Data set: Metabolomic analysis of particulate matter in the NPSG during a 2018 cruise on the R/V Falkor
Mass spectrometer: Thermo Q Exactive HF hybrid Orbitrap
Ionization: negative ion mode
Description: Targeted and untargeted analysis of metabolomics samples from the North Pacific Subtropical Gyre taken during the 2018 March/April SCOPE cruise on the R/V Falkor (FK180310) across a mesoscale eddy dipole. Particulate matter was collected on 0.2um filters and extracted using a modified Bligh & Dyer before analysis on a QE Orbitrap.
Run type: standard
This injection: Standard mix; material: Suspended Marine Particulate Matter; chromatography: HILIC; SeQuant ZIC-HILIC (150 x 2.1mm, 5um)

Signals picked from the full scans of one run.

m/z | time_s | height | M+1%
272.855 | 845 | 2.1e5 | -
274.888 | 846 | 2.4e5 | -
116.933 | 846 | 1.8e5 | -
258.874 | 846 | 1.5e5 | -
689.089 | 847 | 7.1e5 | -
191.019 | 847 | 5.6e5 | -
238.879 | 847 | 3.3e5 | -
149.008 | 847 | 2.4e5 | -
257.878 | 847 | 1.8e5 | -
256.877 | 848 | 4.7e5 | -
87.044 | 848 | 2.4e5 | -
435.801 | 848 | 1.9e5 | -
138.943 | 848 | 1.3e5 | -
87.008 | 849 | 2.8e5 | -
88.987 | 850 | 3.8e5 | -
103.039 | 850 | 2.0e5 | -
143.070 | 850 | 1.5e5 | -
125.899 | 850 | 1.3e5 | -
80.964 | 851 | 5.5e5 | -
96.714 | 851 | 2.4e5 | -
122.035 | 852 | 6.0e5 | -
92.024 | 852 | 5.9e5 | -
121.051 | 852 | 5.3e5 | -
611.146 | 852 | 2.9e5 | -
60.966 | 852 | 4.9e5 | -
210.908 | 852 | 2.7e5 | -
129.018 | 854 | 1.2e5 | -
60.967 | 855 | 9.0e5 | -
60.870 | 855 | 5.9e5 | -
96.909 | 855 | 2.5e5 | -
154.965 | 855 | 2.1e5 | -
326.848 | 855 | 1.4e5 | -
60.983 | 857 | 9.4e5 | -
259.119 | 857 | 1.3e5 | -
174.937 | 859 | 6.1e5 | -
176.932 | 859 | 3.0e5 | -
141.000 | 859 | 1.2e5 | -
60.870 | 860 | 5.2e5 | -
171.138 | 860 | 1.2e5 | -
85.028 | 861 | 1.2e5 | -
196.927 | 862 | 1.6e5 | -
185.082 | 862 | 1.5e5 | -
146.024 | 862 | 1.5e5 | -
325.850 | 862 | 1.2e5 | -
76.969 | 863 | 1.5e5 | -
198.078 | 863 | 2.0e5 | -
216.089 | 863 | 1.7e5 | -
60.979 | 863 | 1.5e5 | -
118.040 | 864 | 4.3e5 | -
130.040 | 864 | 4.2e5 | -
194.930 | 864 | 3.4e5 | -
160.051 | 864 | 1.8e5 | -
131.035 | 865 | 5.4e5 | -
157.051 | 865 | 4.0e5 | -
159.067 | 865 | 4.0e5 | -
144.056 | 865 | 2.0e5 | -
172.062 | 865 | 1.9e5 | -
68.013 | 866 | 9.0e5 | -
82.029 | 866 | 7.9e5 | -
134.035 | 866 | 5.7e5 | -
150.066 | 866 | 4.8e5 | -
95.024 | 866 | 4.5e5 | -
86.024 | 866 | 4.4e5 | -
110.035 | 866 | 4.1e5 | -
121.028 | 866 | 2.2e5 | -
137.035 | 866 | 2.2e5 | -
74.024 | 866 | 2.0e5 | -
61.036 | 866 | 1.8e5 | -
134.071 | 866 | 1.6e5 | -
225.089 | 866 | 1.4e5 | -
164.046 | 866 | 1.3e5 | -
119.024 | 866 | 1.3e5 | -
113.035 | 866 | 1.3e5 | -
133.059 | 866 | 1.3e5 | -
152.046 | 866 | 1.2e5 | -
178.061 | 866 | 1.2e5 | -
61.017 | 867 | 4.0e5 | -
61.027 | 867 | 2.4e5 | -
339.904 | 868 | 2.7e5 | -
96.969 | 868 | 2.5e5 | -
227.275 | 868 | 1.7e5 | -
143.070 | 868 | 1.3e5 | -
89.023 | 868 | 1.2e5 | -
252.921 | 869 | 2.1e5 | -
128.967 | 869 | 2.0e5 | -
201.077 | 869 | 1.5e5 | -
149.962 | 869 | 1.2e5 | -
98.966 | 870 | 1.2e5 | -
133.051 | 871 | 3.2e5 | -
90.009 | 871 | 2.3e5 | -
93.972 | 872 | 2.6e5 | -
61.005 | 872 | 1.5e5 | -
228.089 | 872 | 1.4e5 | -
123.019 | 872 | 1.1e5 | -
184.062 | 874 | 1.4e5 | -
208.949 | 875 | 1.1e5 | -
60.967 | 877 | 4.4e5 | -
157.015 | 877 | 1.3e5 | -
210.059 | 878 | 1.7e5 | -
213.073 | 878 | 1.3e5 | -
82.029 | 879 | 6.1e5 | -
60.870 | 879 | 6.1e5 | -
150.959 | 879 | 1.3e5 | -
165.019 | 879 | 1.3e5 | -
98.966 | 880 | 1.3e5 | -
60.957 | 881 | 2.5e5 | -
227.274 | 881 | 1.7e5 | -
256.947 | 881 | 1.2e5 | -
127.039 | 883 | 1.4e5 | -
162.893 | 883 | 1.2e5 | -
249.146 | 885 | 2.0e5 | -
161.082 | 885 | 1.6e5 | -
242.873 | 885 | 1.4e5 | -
65.013 | 885 | 8.1e5 | -
66.009 | 885 | 6.5e5 | -
93.008 | 885 | 4.5e5 | -
119.024 | 885 | 4.0e5 | -
111.019 | 885 | 2.9e5 | -
74.024 | 885 | 1.9e5 | -
96.056 | 885 | 1.8e5 | -
238.870 | 885 | 1.5e5 | -
84.008 | 885 | 1.4e5 | -
157.051 | 887 | 9.7e5 | -
121.051 | 887 | 9.5e5 | -
136.051 | 887 | 9.5e5 | -
105.045 | 887 | 9.4e5 | -
118.040 | 887 | 9.4e5 | -
148.051 | 887 | 9.3e5 | -
134.035 | 887 | 9.2e5 | -
171.067 | 887 | 7.9e5 | -
130.040 | 887 | 7.7e5 | -
133.051 | 887 | 7.7e5 | -
159.067 | 887 | 7.5e5 | -
90.009 | 887 | 6.1e5 | -
150.066 | 887 | 6.1e5 | -
162.067 | 887 | 5.8e5 | -
189.078 | 887 | 5.6e5 | -
147.067 | 887 | 5.1e5 | -
107.024 | 887 | 4.9e5 | -
121.040 | 887 | 4.6e5 | -
149.046 | 887 | 4.5e5 | -
133.040 | 887 | 4.5e5 | -
187.062 | 887 | 4.2e5 | -
186.078 | 887 | 4.2e5 | -
177.077 | 887 | 4.1e5 | -
172.062 | 887 | 3.9e5 | -
173.046 | 887 | 3.6e5 | -
198.078 | 887 | 3.5e5 | -
216.089 | 887 | 3.4e5 | -
201.078 | 887 | 3.4e5 | -
174.067 | 887 | 3.1e5 | -
116.024 | 887 | 3.1e5 | -
161.046 | 887 | 3.1e5 | -
210.078 | 887 | 2.9e5 | -
173.083 | 887 | 2.8e5 | -
164.046 | 887 | 2.6e5 | -
188.057 | 887 | 2.6e5 | -
120.019 | 887 | 2.6e5 | -
190.073 | 887 | 2.4e5 | -
119.060 | 887 | 2.3e5 | -
166.061 | 887 | 2.2e5 | -
178.062 | 887 | 2.1e5 | -
191.057 | 887 | 2.1e5 | -
228.089 | 887 | 2.0e5 | -
200.094 | 887 | 2.0e5 | -
156.056 | 887 | 1.9e5 | -
94.029 | 887 | 1.7e5 | -
123.019 | 887 | 1.6e5 | -
140.046 | 887 | 1.6e5 | -
135.030 | 887 | 1.6e5 | -
219.088 | 887 | 1.5e5 | -
158.047 | 887 | 1.5e5 | -
138.030 | 887 | 1.4e5 | -
237.090 | 887 | 1.4e5 | -
113.035 | 887 | 1.4e5 | -
135.019 | 887 | 1.1e5 | -
61.009 | 888 | 2.0e5 | -
128.071 | 888 | 1.6e5 | -
61.017 | 889 | 4.1e5 | -
61.036 | 891 | 1.7e5 | -
187.145 | 891 | 1.7e5 | -
237.871 | 891 | 1.4e5 | -
142.040 | 892 | 1.5e5 | -
116.933 | 892 | 1.5e5 | -
227.277 | 893 | 1.5e5 | -
60.983 | 894 | 8.5e5 | -
60.870 | 894 | 5.3e5 | -
277.130 | 894 | 1.5e5 | -
122.035 | 896 | 9.8e5 | -
120.056 | 896 | 9.3e5 | -
131.035 | 896 | 9.3e5 | -
163.062 | 896 | 8.3e5 | -
134.035 | 896 | 8.0e5 | -
82.040 | 896 | 7.4e5 | -
133.051 | 896 | 7.2e5 | -
107.024 | 896 | 6.9e5 | -
82.029 | 896 | 6.6e5 | -
65.997 | 896 | 6.3e5 | -
81.045 | 896 | 6.2e5 | -
175.062 | 896 | 6.1e5 | -
110.035 | 896 | 5.8e5 | -
124.051 | 896 | 5.4e5 | -
123.055 | 896 | 5.3e5 | -
95.024 | 896 | 5.2e5 | -
108.019 | 896 | 5.0e5 | -
90.009 | 896 | 4.9e5 | -
93.008 | 896 | 4.6e5 | -
138.066 | 896 | 4.4e5 | -
149.046 | 896 | 4.2e5 | -
97.040 | 896 | 3.7e5 | -
98.024 | 896 | 3.6e5 | -
161.046 | 896 | 3.6e5 | -
202.073 | 896 | 3.4e5 | -
152.046 | 896 | 3.3e5 | -
94.004 | 896 | 3.3e5 | -
69.008 | 896 | 3.1e5 | -
111.019 | 896 | 3.1e5 | -
99.019 | 896 | 3.0e5 | -
160.051 | 896 | 3.0e5 | -
146.035 | 896 | 2.9e5 | -
116.024 | 896 | 2.8e5 | -
150.030 | 896 | 2.4e5 | -
135.055 | 896 | 2.4e5 | -
138.030 | 896 | 2.3e5 | -
164.046 | 896 | 2.3e5 | -
113.035 | 896 | 2.2e5 | -
134.071 | 896 | 2.0e5 | -
72.992 | 896 | 1.9e5 | -
108.056 | 896 | 1.7e5 | -
140.046 | 896 | 1.6e5 | -
96.008 | 896 | 1.4e5 | -
227.273 | 896 | 1.4e5 | -
111.055 | 897 | 3.3e5 | -
100.039 | 897 | 1.3e5 | -
74.024 | 900 | 2.6e5 | -
60.974 | 900 | 1.5e5 | -
160.062 | 900 | 1.3e5 | -
240.871 | 901 | 2.4e5 | -
189.078 | 902 | 3.8e5 | -
107.037 | 902 | 1.3e5 | -
150.066 | 903 | 6.0e5 | -
159.067 | 903 | 5.9e5 | -
162.067 | 903 | 4.8e5 | -
186.078 | 903 | 3.5e5 | -
119.024 | 903 | 3.2e5 | -
173.046 | 903 | 3.0e5 | -
216.089 | 903 | 2.7e5 | -
184.062 | 903 | 2.0e5 | -
139.050 | 903 | 1.8e5 | -
191.057 | 903 | 1.6e5 | -
243.100 | 903 | 1.3e5 | -
211.074 | 903 | 1.2e5 | -
60.983 | 905 | 6.9e5 | -
60.967 | 905 | 4.8e5 | -
61.017 | 905 | 4.8e5 | -
125.035 | 905 | 3.3e5 | -
110.043 | 905 | 1.7e5 | -
61.002 | 906 | 5.7e5 | -
114.019 | 906 | 2.2e5 | -
234.872 | 906 | 1.8e5 | -
135.982 | 906 | 1.3e5 | -
61.009 | 906 | 1.6e5 | -
119.060 | 906 | 1.5e5 | -
219.088 | 907 | 1.4e5 | -
92.049 | 908 | 1.2e5 | -
157.015 | 908 | 1.2e5 | -
215.093 | 909 | 1.6e5 | -
99.044 | 910 | 1.2e5 | -
61.027 | 911 | 2.3e5 | -
136.939 | 911 | 1.6e5 | -
214.080 | 911 | 1.5e5 | -
118.040 | 912 | 9.4e5 | -
130.040 | 912 | 8.7e5 | -
121.051 | 912 | 8.1e5 | -
171.067 | 912 | 7.9e5 | -
157.051 | 912 | 7.0e5 | -
187.062 | 912 | 3.8e5 | -
146.071 | 912 | 3.8e5 | -
172.062 | 912 | 3.2e5 | -
133.059 | 912 | 2.0e5 | -
156.056 | 912 | 1.9e5 | -
142.040 | 912 | 1.7e5 | -
123.019 | 912 | 1.6e5 | -
200.094 | 912 | 1.4e5 | -
166.054 | 912 | 1.2e5 | -
101.060 | 913 | 2.0e5 | -
134.981 | 914 | 6.8e5 | -
114.935 | 914 | 2.8e5 | -
61.036 | 914 | 1.6e5 | -
60.982 | 917 | 8.4e5 | -
60.870 | 917 | 5.8e5 | -
135.970 | 917 | 1.2e5 | -
127.039 | 917 | 1.5e5 | -
227.274 | 918 | 1.9e5 | -
84.008 | 919 | 1.5e5 | -
133.984 | 920 | 6.2e5 | -
259.119 | 920 | 1.1e5 | -
76.969 | 921 | 1.6e5 | -
166.054 | 921 | 1.4e5 | -
61.017 | 922 | 4.3e5 | -
61.008 | 922 | 1.6e5 | -
60.983 | 923 | 9.5e5 | -
105.959 | 923 | 1.2e5 | -
263.912 | 924 | 1.2e5 | -
61.001 | 925 | 7.6e5 | -
150.959 | 925 | 1.1e5 | -
60.967 | 926 | 3.7e5 | -
156.942 | 926 | 1.4e5 | -
125.899 | 926 | 1.2e5 | -
172.062 | 927 | 1.6e5 | -
156.000 | 928 | 2.2e5 | -
166.061 | 928 | 1.1e5 | -
61.017 | 928 | 4.7e5 | -
60.967 | 928 | 4.6e5 | -
191.975 | 928 | 2.5e5 | -
61.036 | 928 | 1.8e5 | -
60.979 | 928 | 1.4e5 | -
60.974 | 929 | 1.8e5 | -
173.082 | 929 | 1.5e5 | -
135.944 | 931 | 9.6e5 | -
149.994 | 931 | 1.8e5 | -
60.870 | 932 | 4.2e5 | -
227.273 | 932 | 1.8e5 | -
84.008 | 932 | 1.3e5 | -
61.002 | 933 | 5.5e5 | -
74.024 | 933 | 1.2e5 | -
166.054 | 934 | 1.3e5 | -
311.897 | 935 | 1.2e5 | -
202.073 | 936 | 2.2e5 | -
116.024 | 936 | 2.0e5 | -
146.072 | 936 | 1.8e5 | -
161.082 | 936 | 1.3e5 | -
171.138 | 938 | 1.8e5 | -
89.023 | 938 | 1.3e5 | -
97.040 | 939 | 1.7e5 | -
143.070 | 939 | 1.6e5 | -
148.961 | 940 | 6.6e5 | -
206.952 | 942 | 2.9e5 | -
174.940 | 942 | 1.6e5 | -
146.024 | 942 | 1.3e5 | -
99.044 | 942 | 1.1e5 | -
60.982 | 943 | 9.6e5 | -
61.002 | 943 | 6.7e5 | -
136.051 | 943 | 5.2e5 | -
122.035 | 943 | 4.5e5 | -
90.009 | 943 | 2.4e5 | -
172.062 | 943 | 1.8e5 | -
119.024 | 943 | 1.6e5 | -
60.870 | 944 | 5.8e5 | -
61.004 | 944 | 1.6e5 | -
146.035 | 944 | 1.4e5 | -
145.051 | 947 | 9.0e5 | -
148.051 | 947 | 5.8e5 | -
92.024 | 947 | 5.3e5 | -
163.062 | 947 | 4.9e5 | -
150.066 | 947 | 3.8e5 | -
99.019 | 947 | 1.8e5 | -
150.030 | 947 | 1.8e5 | -
114.019 | 947 | 1.8e5 | -
164.046 | 947 | 1.4e5 | -
135.055 | 947 | 1.3e5 | -
185.082 | 947 | 1.2e5 | -
107.037 | 947 | 1.2e5 | -
68.013 | 948 | 7.8e5 | -
82.029 | 948 | 7.2e5 | -
150.959 | 948 | 1.5e5 | -
190.073 | 948 | 1.5e5 | -
98.966 | 949 | 1.4e5 | -
135.970 | 949 | 1.3e5 | -
61.027 | 949 | 3.2e5 | -
60.869 | 950 | 4.7e5 | -
60.974 | 950 | 1.9e5 | -
227.276 | 950 | 1.9e5 | -
60.983 | 951 | 9.4e5 | -
114.935 | 952 | 2.8e5 | -
61.009 | 952 | 2.1e5 | -
140.965 | 954 | 4.3e5 | -
60.947 | 954 | 1.8e5 | -
214.080 | 955 | 1.3e5 | -
61.998 | 956 | 1.9e5 | -
61.027 | 957 | 3.4e5 | -
60.974 | 957 | 1.7e5 | -
171.138 | 957 | 1.3e5 | -
227.272 | 958 | 1.9e5 | -
149.994 | 959 | 1.2e5 | -
85.028 | 960 | 1.7e5 | -
157.015 | 960 | 1.4e5 | -
60.975 | 961 | 1.4e5 | -
192.972 | 962 | 2.9e5 | -
61.009 | 962 | 1.8e5 | -
91.021 | 963 | 2.8e5 | -
60.957 | 964 | 3.1e5 | -
129.055 | 964 | 1.9e5 | -
68.013 | 965 | 9.7e5 | -
92.024 | 965 | 7.2e5 | -
122.035 | 965 | 6.1e5 | -
65.013 | 965 | 5.9e5 | -
66.009 | 965 | 5.0e5 | -
107.024 | 965 | 4.9e5 | -
60.870 | 965 | 4.9e5 | -
